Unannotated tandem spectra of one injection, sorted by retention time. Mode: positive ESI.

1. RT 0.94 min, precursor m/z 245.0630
mz,intensity
83.050,2
84.045,3
98.060,3
110.060,2
111.092,4
116.071,3
120.081,2
126.055,4
128.071,2
138.055,2
144.066,3
167.089,2
185.101,5
186.102,2
203.103,2
213.036,3
227.100,3
245.063,100

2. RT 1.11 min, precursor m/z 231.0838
mz,intensity
83.050,3
84.045,3
84.081,2
85.029,2
95.050,2
97.029,2
98.061,2
109.065,2
111.044,4
126.055,3
128.071,3
139.039,2
140.071,2
167.082,2
195.078,2
213.125,2
214.123,2
231.084,100

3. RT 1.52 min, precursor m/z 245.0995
mz,intensity
79.055,3
83.050,3
84.045,3
95.050,2
111.044,3
120.081,2
123.092,5
125.060,3
126.055,2
128.071,3
138.055,4
144.066,2
146.081,2
170.082,3
181.098,2
185.075,6
203.103,3
245.098,100

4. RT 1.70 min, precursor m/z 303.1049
mz,intensity
86.061,1
99.044,1
102.056,1
105.070,1
111.044,1
125.060,1
128.071,1
149.060,1
152.070,1
177.091,1
180.102,1
209.093,1
271.079,2
271.128,2
285.120,1
285.153,1
286.092,1
303.105,100

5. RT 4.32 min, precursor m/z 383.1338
mz,intensity
173.096,46
182.118,53
227.106,41
231.101,47
259.097,45
273.113,59
301.108,55
301.144,41
305.104,43
305.147,39
319.119,62
337.130,43
347.113,42
347.150,47
365.125,58
365.168,88
366.161,43
383.133,100

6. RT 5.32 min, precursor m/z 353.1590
mz,intensity
145.101,41
173.096,42
187.112,45
201.091,44
201.127,40
203.106,41
215.106,49
229.122,60
243.138,57
261.114,40
271.133,61
275.129,56
289.144,87
307.155,44
317.139,85
335.116,41
335.151,84
353.163,100

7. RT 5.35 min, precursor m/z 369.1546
mz,intensity
107.086,59
119.086,66
157.101,59
187.111,62
189.091,68
203.107,70
217.122,74
227.106,64
231.101,84
245.117,94
259.133,70
273.112,81
287.128,89
291.123,97
305.139,92
333.133,100
351.144,98
369.151,80

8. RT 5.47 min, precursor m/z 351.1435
mz,intensity
81.070,58
107.086,47
123.117,100
141.073,70
145.101,53
157.101,49
171.117,51
173.132,65
199.112,48
227.107,55
231.101,47
245.117,56
273.113,52
287.128,74
305.139,68
315.160,51
333.134,86
333.171,52

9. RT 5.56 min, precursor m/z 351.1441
mz,intensity
81.071,50
123.117,97
141.073,67
145.101,52
157.101,57
171.117,56
173.132,64
227.107,62
231.101,49
241.122,46
245.116,62
259.132,60
273.114,63
287.129,80
305.139,60
315.160,48
319.124,48
333.135,100

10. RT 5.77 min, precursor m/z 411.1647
mz,intensity
123.080,40
145.101,40
157.101,40
173.096,41
185.096,41
227.107,52
245.117,44
255.101,42
273.113,50
287.129,60
301.145,46
315.124,64
329.139,42
333.135,59
347.150,54
375.141,42
393.151,66
411.163,100

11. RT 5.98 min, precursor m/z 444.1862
mz,intensity
271.099,63
289.110,63
303.126,73
317.105,64
317.141,57
331.120,84
331.157,61
349.131,100
363.146,70
363.184,69
377.126,94
377.164,60
381.157,66
391.140,56
391.179,81
395.128,71
409.152,88
409.191,85

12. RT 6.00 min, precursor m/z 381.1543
mz,intensity
157.101,20
173.096,23
215.106,25
229.122,23
234.121,31
257.117,27
271.133,23
275.128,21
278.146,23
285.112,23
303.123,26
314.168,24
317.139,24
345.170,20
349.124,29
363.143,30
363.181,23
381.153,100

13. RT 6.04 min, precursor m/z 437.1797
mz,intensity
84.081,71
107.086,65
109.065,62
133.101,58
143.118,67
187.110,77
239.107,58
295.133,67
313.144,93
331.154,61
341.138,66
355.153,59
359.149,100
373.167,75
387.143,60
401.154,75
405.160,58
419.171,80

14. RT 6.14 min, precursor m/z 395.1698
mz,intensity
135.081,28
161.096,29
229.122,27
243.137,27
257.117,32
271.133,42
285.149,27
297.184,26
299.128,38
313.144,31
317.139,44
331.154,41
345.134,26
349.165,27
359.149,31
359.228,25
377.158,54
395.168,100

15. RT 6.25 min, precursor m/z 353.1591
mz,intensity
145.101,47
159.117,46
173.096,57
175.112,76
187.112,63
201.091,48
215.107,68
229.122,76
243.138,46
247.133,48
257.117,56
275.128,80
275.164,53
289.144,61
307.154,52
317.138,50
335.149,73
353.158,100

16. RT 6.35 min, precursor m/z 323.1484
mz,intensity
119.086,34
145.101,34
157.101,34
161.096,30
171.117,35
175.112,30
199.112,32
203.106,37
217.122,46
231.137,36
245.117,52
259.133,45
263.128,38
277.071,34
277.144,40
305.138,53
305.175,35
323.148,100

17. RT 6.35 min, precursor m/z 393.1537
mz,intensity
157.101,18
227.107,20
241.122,17
255.138,19
269.118,20
269.153,16
287.128,17
297.149,18
311.164,17
315.122,21
315.159,20
329.138,18
329.176,22
347.149,16
357.169,20
375.143,18
375.182,26
393.152,100

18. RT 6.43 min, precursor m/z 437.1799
mz,intensity
95.050,18
105.070,17
107.086,17
109.065,19
119.086,19
211.112,20
267.138,18
281.118,18
295.133,17
299.128,22
313.144,21
341.138,21
359.149,29
373.165,17
387.141,17
405.156,20
419.163,22
437.185,100

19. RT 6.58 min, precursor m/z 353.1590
mz,intensity
173.096,54
187.112,49
201.091,41
215.107,60
229.122,66
235.090,77
243.101,44
243.138,41
247.133,41
257.117,49
275.126,89
289.143,54
303.123,42
307.154,42
317.135,80
335.147,93
336.152,46
353.158,100

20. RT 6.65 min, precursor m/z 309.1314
mz,intensity
99.045,8
119.086,8
157.101,7
161.096,8
175.075,8
175.112,8
189.091,10
203.107,14
217.086,9
217.122,8
231.102,12
231.137,10
245.154,8
249.111,10
277.144,9
291.123,7
291.159,9
309.131,100

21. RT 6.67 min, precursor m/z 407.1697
mz,intensity
119.086,17
173.096,15
227.107,15
241.122,18
255.138,15
269.118,16
283.133,19
301.144,17
311.128,17
329.138,24
343.154,18
361.164,16
371.187,15
375.145,16
389.154,25
389.197,16
389.279,29
407.168,100

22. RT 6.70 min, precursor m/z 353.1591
mz,intensity
145.101,26
161.096,26
173.096,33
187.112,35
201.091,30
215.107,49
229.122,43
233.117,35
243.101,26
247.133,29
257.117,34
261.113,28
275.128,44
283.107,36
289.144,29
303.123,29
335.148,45
353.158,100

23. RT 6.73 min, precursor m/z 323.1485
mz,intensity
157.101,35
161.096,33
175.112,37
189.091,32
199.111,35
203.106,49
217.122,51
231.101,40
245.117,60
249.112,68
259.133,40
263.128,37
277.143,37
287.164,32
291.123,33
305.138,45
305.175,44
323.148,100

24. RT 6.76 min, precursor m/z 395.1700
mz,intensity
157.101,28
173.096,31
211.112,32
215.107,32
229.122,41
243.138,35
257.117,36
257.154,28
271.133,38
285.113,30
299.128,42
317.138,54
331.154,32
345.133,33
363.144,37
377.159,39
377.197,31
395.169,100

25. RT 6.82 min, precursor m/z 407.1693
mz,intensity
107.086,16
109.065,19
119.086,17
173.096,16
227.107,17
241.123,17
269.118,19
283.133,18
301.144,20
311.128,19
329.139,25
343.154,19
343.192,17
347.149,17
375.145,17
389.159,22
389.198,21
407.168,100

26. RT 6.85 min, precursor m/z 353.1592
mz,intensity
119.086,8
152.044,10
173.096,10
187.112,10
201.091,8
215.107,12
229.122,11
233.117,11
243.101,9
247.133,9
257.117,10
261.112,9
275.128,14
293.138,9
307.154,8
321.133,8
335.148,11
353.157,100

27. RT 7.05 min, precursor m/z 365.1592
mz,intensity
119.086,25
157.101,30
171.117,29
199.112,28
227.107,36
241.122,31
245.117,31
259.133,34
287.128,40
287.164,28
301.180,34
305.139,25
319.154,26
329.175,29
333.134,26
347.148,31
347.186,38
365.157,100

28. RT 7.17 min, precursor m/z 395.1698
mz,intensity
109.065,28
173.096,31
187.111,28
215.107,28
229.122,38
243.138,30
257.117,43
271.133,33
285.112,34
285.149,29
299.128,32
299.164,30
317.138,52
317.175,28
345.133,28
363.145,28
377.156,30
395.168,100

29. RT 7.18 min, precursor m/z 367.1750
mz,intensity
119.086,54
145.101,60
159.117,55
173.096,60
187.112,66
201.091,61
203.107,54
215.107,76
229.122,79
243.138,78
257.116,66
271.133,72
275.128,57
289.144,96
303.159,68
317.139,62
349.165,73
367.174,100

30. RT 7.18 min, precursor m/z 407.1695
mz,intensity
157.101,15
171.116,14
199.112,14
241.122,18
255.138,14
269.117,18
283.133,18
311.128,19
315.159,14
329.138,24
329.175,14
343.191,14
361.164,14
371.185,17
375.144,18
389.150,16
389.203,18
407.168,100

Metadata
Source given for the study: environmental samples
Instrument: Q Exactive
Sample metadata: material: seawater extracted on PPL resin; setting: coastal seawater pier; storage ph: 2; treatment: xenobiotic mix spike; time: 20 h; dose: 0 ng
Dataset: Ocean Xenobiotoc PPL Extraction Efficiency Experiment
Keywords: DOM, Xenobiotics, PPL Solid Phase Extraction, Extraction Efficiency, Non-Targeted Screening
MassIVE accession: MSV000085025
